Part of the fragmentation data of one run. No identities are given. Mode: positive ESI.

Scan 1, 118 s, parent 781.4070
169.0947 (10), 181.0914 (12), 187.1043 (32), 188.1102 (16), 199.1049 (19), 355.2007 (18), 367.1949 (14), 535.7436 (9), 571.7512 (11), 781.4125 (100)

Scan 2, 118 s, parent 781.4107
141.1045 (8), 171.1074 (8), 187.1055 (49), 201.1195 (8), 258.1421 (11), 355.1956 (22), 367.1968 (18), 553.2974 (11), 554.2989 (9), 781.4088 (100)

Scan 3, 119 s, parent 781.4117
171.1081 (9), 181.0973 (5), 187.1050 (25), 199.1060 (14), 258.1378 (6), 278.1476 (4), 355.1950 (26), 367.1894 (11), 553.2948 (11), 781.4109 (100)

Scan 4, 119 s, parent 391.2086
171.1097 (29), 181.0967 (26), 187.1057 (100), 199.1081 (13), 201.1244 (27), 229.1081 (17), 313.1763 (12), 344.9219 (12), 355.1975 (25), 367.1966 (15)

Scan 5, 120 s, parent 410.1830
163.1073 (9), 175.1163 (10), 199.0729 (10), 203.0261 (12), 209.1340 (11), 283.9968 (11), 314.1166 (11), 324.1279 (13), 406.1995 (17), 410.1829 (100)

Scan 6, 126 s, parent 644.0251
287.9458 (20), 517.9993 (28), 542.0114 (27), 597.9642 (21), 602.0269 (97), 617.9822 (25), 622.0249 (19), 640.9246 (24), 641.0083 (100), 641.3881 (30)

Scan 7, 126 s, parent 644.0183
346.0039 (4), 367.1481 (3), 423.0892 (3), 602.0189 (11), 603.0220 (5), 622.0172 (3), 637.9510 (3), 640.9426 (5), 641.0056 (25), 644.0099 (100)

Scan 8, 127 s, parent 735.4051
113.1135 (9), 169.1000 (13), 204.0843 (8), 205.0918 (7), 337.2407 (9), 338.2243 (7), 371.1893 (73), 685.5311 (8), 691.0958 (8), 735.4083 (100)

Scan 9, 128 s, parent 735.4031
141.1019 (8), 167.1157 (9), 169.0955 (21), 266.1538 (25), 274.1359 (22), 371.1916 (60), 372.1552 (8), 372.1964 (8), 391.2285 (10), 735.4045 (100)

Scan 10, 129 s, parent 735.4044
199.1027 (10), 266.1468 (14), 274.1353 (24), 337.2218 (16), 371.1556 (14), 371.1898 (86), 372.1911 (12), 435.2816 (10), 468.7621 (10), 735.4067 (100)

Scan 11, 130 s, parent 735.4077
169.0969 (47), 266.1474 (15), 268.1696 (10), 274.1377 (25), 337.2196 (15), 371.1931 (75), 372.1878 (10), 462.2794 (10), 567.3228 (9), 735.4061 (100)

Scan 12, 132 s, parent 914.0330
293.0122 (100), 295.0123 (12), 311.0259 (11), 401.2119 (8), 504.8306 (10), 513.5240 (8), 643.9986 (16), 654.4617 (9), 667.8992 (8), 807.6232 (9)

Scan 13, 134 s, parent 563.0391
290.0053 (4), 292.9479 (4), 293.0125 (100), 294.0193 (17), 295.0085 (16), 295.1169 (6), 311.0200 (5), 485.1516 (3), 561.3552 (3)

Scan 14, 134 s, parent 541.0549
156.0104 (100), 158.0078 (7), 189.1319 (8), 207.1337 (7), 271.0294 (97), 272.0362 (28), 273.0239 (17), 273.9346 (7), 427.0938 (8), 497.7060 (10)

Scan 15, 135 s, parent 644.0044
250.9771 (2), 284.1727 (2), 289.9492 (2), 538.0177 (2), 546.4727 (2), 602.0093 (4), 622.0510 (2), 640.9998 (10), 641.5194 (3), 644.0099 (100)

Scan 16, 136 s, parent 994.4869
167.1198 (21), 195.1120 (21), 217.1139 (17), 294.1787 (38), 314.1669 (54), 371.1880 (16), 608.3474 (20), 622.0327 (32), 681.3280 (21), 994.4876 (100)

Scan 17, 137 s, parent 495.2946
169.1355 (7), 216.1092 (8), 225.0909 (13), 254.0901 (9), 271.0862 (7), 294.1759 (7), 314.1873 (6), 452.2405 (7), 466.2751 (14), 495.3018 (100)

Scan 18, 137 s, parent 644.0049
143.0748 (4), 169.0404 (5), 250.1146 (4), 373.9617 (4), 394.7782 (4), 447.1629 (4), 546.8015 (4), 602.0297 (8), 641.0083 (26), 644.0125 (100)

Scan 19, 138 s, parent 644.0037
248.9246 (3), 369.0202 (4), 582.0112 (4), 583.4362 (4), 602.0233 (14), 617.9666 (6), 641.0045 (22), 641.2170 (4), 641.4995 (5), 644.0093 (100)

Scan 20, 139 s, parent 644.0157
123.9922 (3), 186.0820 (3), 203.1038 (4), 518.0090 (3), 582.0085 (3), 602.0214 (17), 603.0244 (6), 641.0038 (15), 641.5119 (6), 644.0114 (100)

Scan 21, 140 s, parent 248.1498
112.1114 (20), 155.1186 (18), 182.0810 (10), 218.1299 (11), 225.0883 (99), 226.0889 (12), 229.1997 (35), 231.9835 (11), 239.8923 (9), 248.1536 (100)

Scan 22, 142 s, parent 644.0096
215.1389 (2), 428.5033 (1), 602.0228 (4), 603.0315 (1), 641.0002 (19), 641.3530 (2), 641.5038 (5), 642.0002 (3), 642.3545 (2), 644.0116 (100)

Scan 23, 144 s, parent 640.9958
186.0799 (22), 229.9024 (22), 288.9312 (35), 292.8904 (26), 359.2069 (27), 444.8149 (24), 453.5565 (29), 540.7051 (24), 595.5425 (24), 602.0266 (100)

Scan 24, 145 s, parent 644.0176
411.6618 (3), 455.9926 (4), 562.0016 (3), 601.7861 (3), 602.0272 (10), 622.0343 (4), 641.0043 (16), 641.4951 (7), 642.0071 (5), 644.0105 (100)

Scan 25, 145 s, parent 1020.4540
213.1224 (43), 270.1422 (19), 273.1366 (24), 371.1909 (14), 622.0315 (16), 671.3078 (32), 672.3272 (15), 874.3881 (26), 875.3926 (27), 1020.4510 (100)

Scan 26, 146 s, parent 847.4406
173.1266 (26), 245.1106 (13), 446.7905 (12), 484.2730 (13), 521.0025 (13), 585.3293 (13), 603.3403 (14), 622.0245 (16), 678.4670 (12), 847.4379 (100)

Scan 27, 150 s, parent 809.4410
171.1097 (11), 181.0975 (10), 201.1261 (7), 215.1377 (44), 229.1155 (7), 367.1993 (24), 383.2302 (14), 384.2347 (6), 595.3074 (11), 809.4380 (100)

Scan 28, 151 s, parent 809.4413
181.0994 (10), 199.1069 (28), 215.1371 (58), 216.1420 (21), 229.1138 (13), 296.1526 (10), 367.1943 (18), 383.2316 (17), 583.3382 (10), 809.4412 (100)

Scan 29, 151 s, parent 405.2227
141.1037 (12), 181.0957 (24), 201.1194 (23), 209.0887 (15), 215.1362 (100), 229.1164 (21), 291.1689 (14), 308.0957 (15), 339.2135 (12), 367.2032 (28)

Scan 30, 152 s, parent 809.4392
126.0913 (11), 199.1048 (16), 201.1263 (14), 215.1369 (47), 216.1430 (11), 326.1721 (16), 367.1983 (31), 383.2325 (21), 581.3145 (19), 809.4423 (100)

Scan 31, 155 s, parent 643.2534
342.9965 (24), 366.1359 (25), 396.0589 (26), 446.6903 (24), 456.4347 (29), 562.7167 (33), 570.2288 (48), 602.0262 (54), 641.0064 (100), 641.5018 (48)

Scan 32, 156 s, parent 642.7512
126.0533 (53), 213.1224 (26), 355.9627 (24), 536.1685 (24), 542.0029 (25), 569.7261 (52), 570.2308 (29), 602.0389 (50), 641.0013 (100), 642.7562 (75)

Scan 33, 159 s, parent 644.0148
297.9957 (7), 411.0976 (8), 569.7307 (12), 582.0399 (8), 602.0103 (14), 603.0138 (11), 622.0291 (7), 641.0116 (18), 641.9951 (9), 644.0130 (100)

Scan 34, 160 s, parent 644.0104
213.1045 (3), 253.1394 (3), 289.9199 (3), 500.5949 (3), 518.0079 (4), 593.0421 (3), 602.0201 (18), 641.0017 (18), 641.1669 (3), 644.0120 (100)

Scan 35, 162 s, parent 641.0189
204.0875 (34), 213.1209 (79), 329.0901 (30), 435.0952 (32), 581.0629 (32), 582.0083 (30), 594.7501 (29), 602.0241 (100), 637.9767 (35), 639.3105 (29)

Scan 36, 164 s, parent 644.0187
204.0895 (3), 247.9291 (3), 561.7988 (3), 582.0268 (3), 602.0236 (11), 622.0363 (4), 640.6680 (3), 641.0070 (17), 641.5054 (3), 644.0132 (100)

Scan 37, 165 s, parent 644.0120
455.9967 (4), 496.0404 (4), 519.0536 (6), 536.3952 (4), 562.0106 (6), 602.0246 (23), 641.0061 (16), 641.5103 (6), 642.0165 (4), 644.0090 (100)

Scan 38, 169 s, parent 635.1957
252.1373 (9), 413.0063 (9), 458.3040 (8), 469.0238 (8), 478.5663 (7), 491.2166 (9), 508.9537 (8), 622.0395 (13), 633.3041 (9), 635.1931 (100)

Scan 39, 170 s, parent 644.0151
279.8777 (5), 412.8771 (5), 457.3531 (7), 568.2233 (6), 602.0308 (18), 604.0463 (5), 622.0312 (9), 641.0032 (18), 641.4857 (7), 644.0110 (100)

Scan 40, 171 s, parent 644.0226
199.1103 (10), 312.9222 (12), 370.0906 (14), 416.1631 (10), 520.4711 (10), 568.7167 (11), 602.0194 (44), 641.0023 (100), 641.4962 (15), 642.0078 (15)

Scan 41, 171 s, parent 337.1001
85.0312 (7), 97.0261 (7), 120.0786 (6), 151.1015 (6), 156.0942 (5), 162.9978 (5), 269.0684 (5), 306.9151 (8), 331.2104 (11), 337.1037 (100)

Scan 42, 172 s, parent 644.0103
406.4416 (4), 448.2165 (4), 540.0056 (4), 602.0212 (20), 603.0427 (4), 623.0577 (5), 640.7629 (4), 640.9993 (20), 641.5286 (5), 644.0098 (100)

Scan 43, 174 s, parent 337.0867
144.0634 (55), 157.0999 (82), 182.0785 (100), 193.0867 (51), 195.1222 (49), 198.1073 (55), 277.0766 (59), 279.1161 (55), 296.9957 (65), 303.0518 (61)

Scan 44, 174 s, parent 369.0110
210.9189 (100), 240.0270 (89), 243.9401 (83), 247.9267 (65), 287.0715 (70), 299.9964 (67), 308.9884 (83), 322.8565 (70), 328.9983 (98), 358.0011 (100)

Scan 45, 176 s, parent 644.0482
212.0687 (19), 225.9923 (19), 312.1417 (19), 539.9996 (23), 561.0652 (24), 562.0166 (21), 602.0217 (99), 610.3124 (22), 640.9974 (100), 641.5024 (21)

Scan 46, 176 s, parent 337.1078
84.0678 (81), 112.0916 (71), 159.1004 (90), 175.1287 (74), 202.9876 (100), 205.0793 (90), 230.9274 (74), 310.9065 (74), 324.0430 (84), 331.2136 (94)

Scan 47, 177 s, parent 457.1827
120.0820 (14), 132.1073 (9), 164.0707 (11), 198.1297 (9), 296.9880 (9), 331.0901 (10), 332.0976 (100), 333.1054 (10), 389.1050 (9), 409.0821 (11)

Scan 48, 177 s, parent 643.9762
187.1022 (43), 393.9842 (46), 408.0203 (39), 455.9919 (38), 542.0189 (41), 602.0233 (100), 603.0363 (43), 622.0262 (48), 641.0061 (87), 641.5120 (51)

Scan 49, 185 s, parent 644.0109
188.9745 (4), 222.0399 (4), 334.1229 (4), 481.0183 (4), 547.2247 (4), 602.0280 (9), 603.0220 (5), 641.0061 (25), 641.5147 (5), 644.0118 (100)

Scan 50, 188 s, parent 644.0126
208.9531 (4), 404.0686 (3), 520.2032 (4), 573.1614 (4), 602.0249 (10), 608.1003 (3), 622.0317 (4), 640.9986 (19), 641.5107 (6), 644.0089 (100)

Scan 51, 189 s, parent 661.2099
354.0919 (12), 481.1225 (5), 521.1036 (5), 523.2418 (5), 540.0128 (7), 581.6977 (5), 622.0338 (7), 641.0135 (7), 658.1981 (6), 661.2136 (100)

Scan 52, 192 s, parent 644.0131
189.0580 (5), 269.9373 (5), 520.2012 (6), 582.0170 (7), 583.0273 (7), 584.7193 (5), 602.0200 (17), 641.0114 (19), 641.5278 (6), 644.0071 (100)

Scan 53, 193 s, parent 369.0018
120.0803 (54), 224.9808 (64), 245.9405 (56), 247.9375 (97), 309.0040 (67), 309.9517 (79), 338.9983 (80), 349.0034 (89), 350.0098 (100), 353.9681 (61)

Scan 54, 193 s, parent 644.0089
223.8930 (2), 318.1032 (3), 516.8983 (3), 600.9905 (4), 602.0149 (5), 602.0357 (5), 641.0050 (18), 641.5071 (5), 642.3178 (3), 644.0112 (100)

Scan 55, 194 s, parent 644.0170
459.1760 (5), 469.1264 (4), 488.7968 (6), 509.7649 (4), 517.9855 (6), 582.0161 (5), 602.0203 (15), 622.0235 (7), 641.0021 (22), 644.0085 (100)

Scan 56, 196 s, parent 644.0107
247.9317 (3), 439.2452 (6), 562.0164 (4), 602.0244 (10), 603.0136 (4), 640.6597 (4), 640.9585 (4), 641.0047 (14), 641.4952 (4), 644.0126 (100)

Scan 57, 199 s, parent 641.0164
132.0402 (55), 209.1122 (59), 212.9142 (53), 246.9173 (67), 331.2068 (69), 507.9039 (61), 517.3767 (80), 517.9971 (61), 602.0219 (100), 637.9788 (56)

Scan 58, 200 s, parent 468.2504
212.1261 (12), 269.1204 (8), 270.1309 (11), 272.1478 (11), 285.1600 (32), 344.1725 (76), 345.1838 (8), 362.0238 (8), 466.2266 (9), 468.2455 (100)

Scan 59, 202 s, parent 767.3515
98.9408 (12), 222.2123 (11), 385.1714 (20), 519.1943 (100), 520.2042 (35), 622.0265 (11), 642.2665 (17), 723.9910 (12), 765.3346 (63), 767.3548 (97)

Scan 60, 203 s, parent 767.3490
211.1255 (8), 343.1708 (15), 382.0248 (8), 501.1915 (10), 512.0548 (8), 519.1960 (100), 520.1993 (21), 643.2677 (7), 765.3362 (51), 767.3546 (74)

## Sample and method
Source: Homo sapiens
Mass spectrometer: impact
Study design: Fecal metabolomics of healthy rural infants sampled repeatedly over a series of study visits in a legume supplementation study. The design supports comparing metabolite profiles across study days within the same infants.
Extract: ethanol-water (9:1)
Clinical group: healthy
Time: day 0
Material: feces
Method: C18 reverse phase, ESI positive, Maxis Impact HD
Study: Malawi Legume Study
